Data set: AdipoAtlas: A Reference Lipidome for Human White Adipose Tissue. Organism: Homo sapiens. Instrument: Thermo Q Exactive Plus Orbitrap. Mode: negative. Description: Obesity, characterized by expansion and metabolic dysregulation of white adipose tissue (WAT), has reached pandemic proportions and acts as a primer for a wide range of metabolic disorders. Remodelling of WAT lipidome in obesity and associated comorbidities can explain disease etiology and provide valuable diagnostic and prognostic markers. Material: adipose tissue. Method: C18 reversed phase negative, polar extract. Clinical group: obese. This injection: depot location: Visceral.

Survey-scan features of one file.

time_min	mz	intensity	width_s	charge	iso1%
12.04	951.576	1.5e5	8	1	65
12.04	978.594	4.2e4	9	1	70
12.04	574.848	4.0e4	77	-	-
12.07	762.540	4.8e4	16	1	57
12.19	505.332	9.6e4	9	1	37
12.20	309.280	1.0e5	10	1	24
12.21	139.007	2.1e5	27	-	-
12.22	414.225	6.6e4	12	1	21
12.22	352.255	5.5e4	11	1	21
12.22	516.427	2.1e5	9	1	35
12.22	617.184	5.2e4	16	-	-
12.22	466.235	4.7e4	13	1	27
12.22	686.175	4.5e4	16	-	-
12.22	265.148	4.1e4	11	-	-
12.22	117.919	4.0e4	15	-	-
12.22	465.232	3.7e4	12	-	-
12.23	100.933	5.8e5	20	-	-
12.23	506.398	1.0e5	7	1	27
12.23	101.934	8.0e4	19	-	-
12.23	156.981	7.5e4	18	-	-
12.23	481.209	5.2e4	10	-	-
12.23	160.974	4.6e4	16	-	-
12.24	283.264	2.2e5	12	-	-
12.24	482.213	7.1e4	12	-	-
12.24	159.939	6.5e4	11	-	-
12.24	351.252	4.0e4	11	-	-
12.24	446.242	3.7e4	12	-	-
12.25	284.267	3.4e5	12	-	-
12.25	550.200	7.2e4	13	1	31
12.25	556.217	3.7e4	11	-	-
12.26	418.247	4.4e4	12	-	-
12.28	186.929	2.3e5	570	-	-
12.28	285.271	5.4e4	10	-	-
12.28	413.222	4.4e4	11	-	-
12.28	115.921	9.1e5	11	-	-
12.28	618.188	7.6e4	16	1	28
12.29	549.197	4.2e4	13	-	-
12.31	412.192	3.8e4	16	-	-
12.34	413.196	5.3e4	15	-	-
12.41	216.937	4.6e4	8	-	-
12.41	545.226	6.3e4	10	-	-
12.48	506.364	3.7e4	9	-	-
12.49	167.837	4.5e4	25	-	-
12.50	572.852	9.9e4	27	-	-
12.50	312.875	5.4e4	153	-	-
12.51	510.881	1.4e5	26	-	-
12.51	463.896	4.1e4	25	-	-
12.51	850.553	3.8e4	11	1	58
12.54	461.364	4.0e4	11	1	34
12.55	354.909	4.3e4	26	-	-
12.55	780.826	3.8e4	24	-	-
12.56	296.890	8.4e4	30	-	-
12.56	486.416	7.1e4	10	1	30
12.56	144.895	4.5e4	156	-	-
12.57	216.937	6.9e4	25	-	-
12.58	566.834	4.2e4	21	-	-
12.59	234.761	9.7e4	25	-	-
12.59	656.885	8.8e4	27	-	-
12.59	640.839	6.7e4	24	-	-
12.59	284.925	4.8e4	29	-	-
12.59	328.904	4.4e4	36	-	-
12.60	364.878	3.9e4	29	-	-
12.61	302.899	5.4e4	29	-	-
12.62	230.766	1.2e5	27	-	-
12.62	148.950	6.1e4	33	-	-
12.62	506.861	4.8e4	24	-	-
12.62	708.826	4.3e4	22	-	-
12.62	628.873	4.0e4	24	-	-
12.62	379.931	4.0e4	11	-	-
12.62	634.890	3.8e4	25	-	-
12.63	372.901	1.3e5	189	-	-
12.63	536.884	7.5e4	30	-	-
12.63	239.949	4.0e4	53	-	-
12.64	215.868	4.2e4	25	-	-
12.64	169.833	4.1e4	25	-	-
12.65	957.610	1.6e5	9	-	-
12.65	588.837	5.7e4	27	-	-
12.66	574.849	3.7e4	18	-	-
12.67	363.941	5.3e4	24	-	-
12.67	232.764	1.3e5	23	-	-
12.67	142.896	8.6e4	503	-	-
12.67	666.842	4.7e4	25	-	-
12.67	356.888	4.0e4	33	-	-
12.68	958.613	1.0e5	8	-	-
12.69	327.921	5.0e4	27	-	-
12.70	442.894	1.8e5	31	-	-
12.70	225.897	4.0e4	54	-	-
12.71	440.889	2.2e5	148	-	-
12.71	508.876	2.2e5	140	-	-
12.71	578.869	1.0e5	26	-	-
12.71	718.856	9.5e4	24	1	14
12.71	352.912	7.7e4	27	-	-
12.71	259.934	6.1e4	31	-	-
12.71	786.843	5.8e4	20	-	-
12.71	438.874	5.1e4	30	-	-
12.71	842.555	4.2e4	11	1	38
12.71	594.854	4.1e4	23	-	-
12.71	243.953	3.9e4	21	-	-
12.71	580.866	3.6e4	26	-	-
12.72	288.936	1.2e5	192	-	-
